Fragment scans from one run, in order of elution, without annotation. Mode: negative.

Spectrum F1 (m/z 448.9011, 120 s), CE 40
70-100%: [158.0930	151.0272	67.2279]

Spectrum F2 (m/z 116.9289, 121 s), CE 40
70-100%: [116.9289]
30-70%: [99.9261]
0-10%: [100.9263]

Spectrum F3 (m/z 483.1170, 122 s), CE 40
70-100%: [414.7615	369.0202	319.9021	145.0146]
30-70%: [51.9633]

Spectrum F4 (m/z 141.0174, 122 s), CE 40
70-100%: [59.0140]
0-10%: [78.0431]

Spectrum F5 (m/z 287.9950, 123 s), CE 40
70-100%: [59.0140]
10-30%: [172.9351	112.8661]
0-10%: [190.9706]

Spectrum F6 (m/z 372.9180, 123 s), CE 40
70-100%: [59.0140]
10-30%: [349.2249	236.9717	194.9626	94.9217]

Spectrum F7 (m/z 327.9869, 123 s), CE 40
70-100%: [151.0266]
10-30%: [327.9883	234.9548	108.0205]
0-10%: [285.9754	284.9821	267.9654	218.9605	152.0292	92.0258]

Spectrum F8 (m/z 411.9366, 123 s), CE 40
70-100%: [59.0141]
30-70%: [235.9747]
10-30%: [302.2787	129.9061	125.8965	97.8931]

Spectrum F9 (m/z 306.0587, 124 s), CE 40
70-100%: [116.8708	101.8850	97.0441	84.8989	71.0339]

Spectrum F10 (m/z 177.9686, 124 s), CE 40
70-100%: [59.0140]
0-10%: [177.9695	151.9532	91.9318	90.9238]

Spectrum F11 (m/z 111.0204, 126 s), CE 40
70-100%: [111.0203]
10-30%: [68.0143]

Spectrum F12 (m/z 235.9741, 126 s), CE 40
70-100%: [59.0140]
0-10%: [235.9747	208.9512	191.9846]

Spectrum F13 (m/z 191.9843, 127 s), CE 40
70-100%: [59.0140]
0-10%: [107.9269]

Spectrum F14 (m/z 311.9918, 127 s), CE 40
70-100%: [302.2990	135.0319]
30-70%: [251.9726	167.9496	142.0712	64.0540]

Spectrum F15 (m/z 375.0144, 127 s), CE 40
70-100%: [351.1082	295.8457	288.6593	139.3492	78.6274	65.1998	63.5720	61.6038	60.6579	60.3294]

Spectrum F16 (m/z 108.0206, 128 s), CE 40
70-100%: [108.0212]
30-70%: [90.9240]
10-30%: [101.1404]

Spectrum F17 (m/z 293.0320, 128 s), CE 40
70-100%: [265.0378]
30-70%: [251.0208	135.0328	60.9524]

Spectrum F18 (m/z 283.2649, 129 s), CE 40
70-100%: [283.2650]
0-10%: [70.8154]

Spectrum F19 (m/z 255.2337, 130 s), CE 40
70-100%: [255.2338]
0-10%: [255.2972	255.1677]

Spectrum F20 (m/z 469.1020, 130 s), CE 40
70-100%: [438.2235	212.5692	101.1414	70.1358	65.2822	60.3996]

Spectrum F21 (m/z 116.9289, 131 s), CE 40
70-100%: [116.9289]
30-70%: [99.9261]
0-10%: [100.9264]

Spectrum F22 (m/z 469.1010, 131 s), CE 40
70-100%: [428.8484	263.0610	231.0316	188.2175	181.8640	118.8893	102.9747]

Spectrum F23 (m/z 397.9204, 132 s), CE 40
70-100%: [359.8429	353.1786	177.9686]
30-70%: [279.8161	260.2461	192.0123	61.0133	54.0266]

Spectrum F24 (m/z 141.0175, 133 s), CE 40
70-100%: [59.0141]
0-10%: [94.9298	81.9966]

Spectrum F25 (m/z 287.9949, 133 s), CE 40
70-100%: [59.0140]
0-10%: [227.9740	102.5516	51.2316]

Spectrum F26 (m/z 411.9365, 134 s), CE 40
70-100%: [59.0141]
30-70%: [235.9744]
10-30%: [371.0756	302.3061]
0-10%: [181.7949]

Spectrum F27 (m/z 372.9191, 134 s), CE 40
70-100%: [59.0139]
10-30%: [359.9159	252.8364	145.8685	55.9995]

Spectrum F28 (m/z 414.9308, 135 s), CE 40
70-100%: [149.1284	59.0141]
30-70%: [370.0299	258.7793	144.8549	80.9691]

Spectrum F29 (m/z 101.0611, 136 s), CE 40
70-100%: [101.0611	99.9261]
30-70%: [100.9339	100.9261]
0-10%: [101.1378	101.0243]

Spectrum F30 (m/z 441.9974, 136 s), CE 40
70-100%: [360.8302	292.2331	265.0373	249.6438	179.4776	111.1658]
30-70%: [104.3617	87.3947	61.7400]

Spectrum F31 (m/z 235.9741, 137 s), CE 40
70-100%: [59.0140]
0-10%: [235.9741	208.9510	191.9846]

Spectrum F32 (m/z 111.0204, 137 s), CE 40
70-100%: [111.0204]
10-30%: [60.8748	54.1126	51.4746	51.2768]

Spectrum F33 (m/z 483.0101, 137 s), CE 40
70-100%: [59.0140]
30-70%: [193.9721	173.4861	151.4565	120.6816	60.7677]

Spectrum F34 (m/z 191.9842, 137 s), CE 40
70-100%: [59.0140]
0-10%: [107.9262	90.9239]

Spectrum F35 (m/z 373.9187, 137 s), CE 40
70-100%: [59.0141]
30-70%: [241.5476	193.9642	160.4764]
10-30%: [102.2732	96.8014	74.6764	70.6054	56.0595]

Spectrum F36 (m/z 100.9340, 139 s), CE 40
70-100%: [100.9340]
10-30%: [80.9628	65.8937	57.0347]

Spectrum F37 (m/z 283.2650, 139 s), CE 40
70-100%: [283.2649]
0-10%: [130.0873]

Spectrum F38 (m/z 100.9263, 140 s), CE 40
70-100%: [100.9262]
0-10%: [59.0142]

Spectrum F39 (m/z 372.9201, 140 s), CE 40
70-100%: [59.0141]
10-30%: [236.9734	183.7837	174.9342	126.1127	104.0120	103.9299	101.1361	80.9633	59.0168]

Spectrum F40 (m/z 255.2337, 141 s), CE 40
70-100%: [255.2337]
0-10%: [255.3140	255.1701]

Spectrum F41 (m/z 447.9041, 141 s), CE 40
70-100%: [387.8805	212.8710	197.5584	162.6759	78.6419	75.6319	54.8597]
30-70%: [178.9239	56.6471	56.1424]

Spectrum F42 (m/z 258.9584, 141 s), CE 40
70-100%: [258.9579	240.9906	137.1834	128.0243]

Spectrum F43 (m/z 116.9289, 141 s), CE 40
70-100%: [116.9289]
30-70%: [99.9261]
0-10%: [100.9262]

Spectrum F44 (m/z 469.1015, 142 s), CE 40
70-100%: [302.2825]
30-70%: [129.8967	115.7642	73.5922	67.2811	65.4781	55.2518]

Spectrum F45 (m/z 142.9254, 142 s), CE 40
70-100%: [142.9253]
10-30%: [115.9210]
0-10%: [99.9260	89.9310]

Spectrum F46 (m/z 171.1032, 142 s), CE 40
70-100%: [171.1031]
10-30%: [127.1133]

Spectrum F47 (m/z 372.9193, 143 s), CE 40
70-100%: [59.0140]
10-30%: [238.9703	236.9726	174.9339	60.0171]

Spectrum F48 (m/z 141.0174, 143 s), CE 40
70-100%: [59.0140]
10-30%: [99.4754	80.9706	64.7129	53.7910]

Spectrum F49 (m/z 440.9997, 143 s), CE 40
70-100%: [59.0140]
30-70%: [313.4734	85.6553	64.6701]

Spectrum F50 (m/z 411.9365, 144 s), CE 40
70-100%: [59.0141]
30-70%: [235.9740]
10-30%: [287.1391	234.9775	195.9654	151.9661]

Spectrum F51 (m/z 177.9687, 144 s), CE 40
70-100%: [59.0140]
0-10%: [151.9532	91.9320	90.9238]

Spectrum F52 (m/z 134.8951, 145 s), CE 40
70-100%: [134.8951]
10-30%: [92.0256]
0-10%: [117.9193	99.9260	89.9951	80.9331]

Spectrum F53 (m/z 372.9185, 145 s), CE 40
70-100%: [59.0140]
10-30%: [236.9733	191.7804	174.9340]

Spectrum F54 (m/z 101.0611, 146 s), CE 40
70-100%: [101.0611]
0-10%: [74.9036]

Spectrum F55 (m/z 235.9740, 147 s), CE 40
70-100%: [59.0140]
0-10%: [235.9741	208.9512	191.9845]

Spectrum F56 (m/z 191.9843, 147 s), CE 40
70-100%: [59.0141]
0-10%: [149.1257	107.9266]

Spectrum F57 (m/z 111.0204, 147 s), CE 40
70-100%: [111.0206]
10-30%: [100.9658]

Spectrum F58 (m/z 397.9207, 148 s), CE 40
70-100%: [233.3285	177.9683	151.3351	129.9022	59.0139]

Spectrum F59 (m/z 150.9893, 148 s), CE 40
70-100%: [150.9893	136.0172]
30-70%: [108.0210]
10-30%: [138.1193	95.8641	55.0468]

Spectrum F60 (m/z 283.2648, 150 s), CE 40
70-100%: [283.2650]
0-10%: [70.8154]

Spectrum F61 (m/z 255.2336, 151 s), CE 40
70-100%: [255.2337]
0-10%: [255.1656]

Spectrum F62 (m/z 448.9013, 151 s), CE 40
70-100%: [302.2921]
30-70%: [410.2802	346.8724	94.9908]

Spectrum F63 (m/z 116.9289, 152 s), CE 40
70-100%: [116.9289]
30-70%: [99.9261]
0-10%: [100.9262]

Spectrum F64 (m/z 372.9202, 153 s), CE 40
70-100%: [59.0139]
10-30%: [242.0100	238.9725	236.9738	224.0852	115.9213	85.9091	67.9189	53.9694]

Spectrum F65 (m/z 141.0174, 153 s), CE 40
70-100%: [59.0141]
10-30%: [129.9054	66.0643]

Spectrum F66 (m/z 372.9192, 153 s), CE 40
70-100%: [59.0142]
10-30%: [238.7411	236.9746	193.9642	130.8233	69.0370]

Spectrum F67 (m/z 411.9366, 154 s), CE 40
70-100%: [59.0141]
30-70%: [235.9736]
10-30%: [234.9765	201.0052	110.9676]
0-10%: [83.9098	69.9424]

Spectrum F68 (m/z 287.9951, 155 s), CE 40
70-100%: [59.0140]
10-30%: [215.7853	195.1250	116.9282]
0-10%: [215.8108	80.9685]

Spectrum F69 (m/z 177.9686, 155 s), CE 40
70-100%: [59.0140]
0-10%: [151.9533	91.9318	90.9238]

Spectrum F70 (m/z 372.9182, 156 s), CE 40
70-100%: [59.0140]
10-30%: [235.9734	149.1348	95.9943	60.0325]

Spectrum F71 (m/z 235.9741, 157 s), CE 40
70-100%: [59.0140]
0-10%: [235.9743	208.9512	191.9845	60.0174]

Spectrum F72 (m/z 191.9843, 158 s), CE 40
70-100%: [59.0140]
0-10%: [149.9380	107.9265]

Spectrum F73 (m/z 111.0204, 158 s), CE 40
70-100%: [111.0202]
10-30%: [84.8913	65.0065]

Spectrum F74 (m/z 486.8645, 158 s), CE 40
70-100%: [404.2113	384.6939	380.0034	302.2964	264.2996	172.9520	149.1286	129.1650	125.8408]

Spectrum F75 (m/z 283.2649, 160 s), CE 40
70-100%: [283.2650]
0-10%: [70.8155]

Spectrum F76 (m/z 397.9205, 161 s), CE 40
70-100%: [290.1061	177.9684	129.9058	109.8600	59.0143]

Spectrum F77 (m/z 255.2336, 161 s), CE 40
70-100%: [255.2337]
0-10%: [255.2976	255.2856	255.1528]

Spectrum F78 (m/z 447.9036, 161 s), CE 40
70-100%: [345.8712	302.2833	265.8942	80.0038	73.8835	55.0653]

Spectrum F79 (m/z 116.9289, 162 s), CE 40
70-100%: [116.9288]
30-70%: [99.9261]
0-10%: [100.9262]

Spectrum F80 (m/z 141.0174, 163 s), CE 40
70-100%: [59.0140]
10-30%: [130.6508	109.8524	105.1341]
0-10%: [127.4199]

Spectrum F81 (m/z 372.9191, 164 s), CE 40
70-100%: [59.0139]
10-30%: [272.2616	272.2280	254.9265	236.9715]

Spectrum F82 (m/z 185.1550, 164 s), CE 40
70-100%: [185.1555]
30-70%: [141.0925]

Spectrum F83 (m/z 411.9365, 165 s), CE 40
70-100%: [59.0141]
30-70%: [235.9736]
10-30%: [314.3672	313.3359	302.2823	234.9751	189.8779]

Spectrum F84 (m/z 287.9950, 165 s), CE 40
70-100%: [59.0141]
10-30%: [259.4579]
0-10%: [119.6111]

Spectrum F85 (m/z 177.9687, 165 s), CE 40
70-100%: [59.0140]
0-10%: [177.9685	151.9531	91.9317	90.9238]

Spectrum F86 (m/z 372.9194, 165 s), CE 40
70-100%: [59.0141]
10-30%: [339.6643	267.8049	104.0336	72.1044	64.9216	60.0734]

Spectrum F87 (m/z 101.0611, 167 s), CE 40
70-100%: [101.0612]
30-70%: [100.9261	99.9262]
10-30%: [100.9338]
0-10%: [101.1317	101.0246]

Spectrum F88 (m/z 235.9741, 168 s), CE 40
70-100%: [59.0140]
0-10%: [235.9739	208.9504	191.9845]

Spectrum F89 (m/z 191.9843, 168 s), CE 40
70-100%: [59.0140]
0-10%: [107.9267	99.9261	90.9241]

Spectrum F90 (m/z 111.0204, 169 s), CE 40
70-100%: [111.0201]
10-30%: [52.8945]

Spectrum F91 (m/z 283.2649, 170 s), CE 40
70-100%: [283.2650]
0-10%: [70.8154]

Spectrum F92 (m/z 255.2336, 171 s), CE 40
70-100%: [255.2338]
0-10%: [255.2991	255.1493]

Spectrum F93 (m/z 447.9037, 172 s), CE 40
70-100%: [347.4998	267.9554	144.6079	114.1689	107.0900	92.3731	70.1666]

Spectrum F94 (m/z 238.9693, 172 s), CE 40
70-100%: [59.0140]
30-70%: [194.9065	116.9289]
10-30%: [176.8957	142.9254]
0-10%: [238.9687	220.9018	195.9057	152.9321	110.0722]

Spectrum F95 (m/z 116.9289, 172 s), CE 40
70-100%: [116.9288]
30-70%: [99.9261]
0-10%: [100.9263]

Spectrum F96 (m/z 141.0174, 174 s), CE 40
70-100%: [59.0141]
10-30%: [60.8996]
0-10%: [92.9872]

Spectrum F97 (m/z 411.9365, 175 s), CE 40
70-100%: [59.0141]
30-70%: [235.9733]
10-30%: [302.3017	234.9765	210.0548]

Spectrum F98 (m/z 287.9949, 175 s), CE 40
70-100%: [59.0140]
0-10%: [193.0262	162.0284	73.8856]

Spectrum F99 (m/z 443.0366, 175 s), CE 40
70-100%: [135.0316]
30-70%: [267.0752]
10-30%: [406.7362	366.9018	202.2560	150.9282	148.8558	135.9255	93.8559]

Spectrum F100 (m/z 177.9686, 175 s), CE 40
70-100%: [59.0140]
0-10%: [151.9533	91.9318	90.9238]

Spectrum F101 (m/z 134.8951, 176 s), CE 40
70-100%: [134.8951]
0-10%: [99.9261	92.0256]

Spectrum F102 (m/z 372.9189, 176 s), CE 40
70-100%: [59.0141]
10-30%: [236.9725	121.7145	107.2603	94.7237	90.2073	76.6798	74.5209	69.8163	57.6686]

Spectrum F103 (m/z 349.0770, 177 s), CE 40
70-100%: [267.0741	135.0316]
10-30%: [222.7901	61.9823]

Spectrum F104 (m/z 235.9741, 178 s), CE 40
70-100%: [59.0140]
0-10%: [235.9742	208.9509	191.9846]

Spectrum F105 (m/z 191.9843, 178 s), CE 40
70-100%: [59.0140]
0-10%: [107.9269]

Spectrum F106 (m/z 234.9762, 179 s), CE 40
70-100%: [59.0140]
0-10%: [234.9762	207.9531	191.9845	190.9864	148.9394]

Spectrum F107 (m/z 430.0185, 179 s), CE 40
70-100%: [135.0319]
30-70%: [359.7256	172.9376	52.0031]
10-30%: [61.9221]

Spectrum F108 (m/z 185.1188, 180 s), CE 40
70-100%: [185.1187]
10-30%: [93.6259	83.7893	76.6995	64.8226	57.3549	56.1681]

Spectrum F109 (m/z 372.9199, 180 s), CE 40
70-100%: [59.0141]
10-30%: [302.2996	253.9136	236.9719	222.1127	115.9209	108.1379	59.0169]

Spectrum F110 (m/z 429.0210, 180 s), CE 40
70-100%: [383.0135	135.0315]
30-70%: [297.4799	131.3193	104.9593	93.6917	83.7729	80.5241	75.7955	59.4967]

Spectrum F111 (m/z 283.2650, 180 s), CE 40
70-100%: [283.2650]
0-10%: [283.3426	283.2064	283.1913]

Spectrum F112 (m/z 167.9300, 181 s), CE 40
70-100%: [145.3882	113.4829	88.4097	86.3513	83.2545	57.6731]

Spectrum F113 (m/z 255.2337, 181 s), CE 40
70-100%: [255.2336]
0-10%: [255.2981	255.2844	255.1500]

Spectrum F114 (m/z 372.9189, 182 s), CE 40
70-100%: [59.0139]
10-30%: [344.7478	234.1402	174.9334	115.9213	80.9634	67.9122	59.0080]

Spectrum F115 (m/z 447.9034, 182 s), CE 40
70-100%: [302.2861]
30-70%: [363.8797	221.7094	144.7744]

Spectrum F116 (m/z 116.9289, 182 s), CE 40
70-100%: [116.9289]
30-70%: [99.9261]
0-10%: [100.9263]

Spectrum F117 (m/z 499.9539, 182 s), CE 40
70-100%: [464.9211	248.3048	217.9372	186.0600	135.0323	131.8451	119.0283	101.1309	51.9436]
30-70%: [209.9588]

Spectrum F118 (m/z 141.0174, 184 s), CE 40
70-100%: [59.0140]
10-30%: [86.9710	65.6311]

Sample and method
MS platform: Thermo Q Exactive HF hybrid Orbitrap
Study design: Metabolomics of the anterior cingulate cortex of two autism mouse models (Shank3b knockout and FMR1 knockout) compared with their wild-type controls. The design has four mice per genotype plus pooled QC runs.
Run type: pooled QC
This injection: material: Brain cortex; chromatography: Reversed phase; Thermo Hypersil GOLD aQ (100 x 2.1mm,1.9um)
Project: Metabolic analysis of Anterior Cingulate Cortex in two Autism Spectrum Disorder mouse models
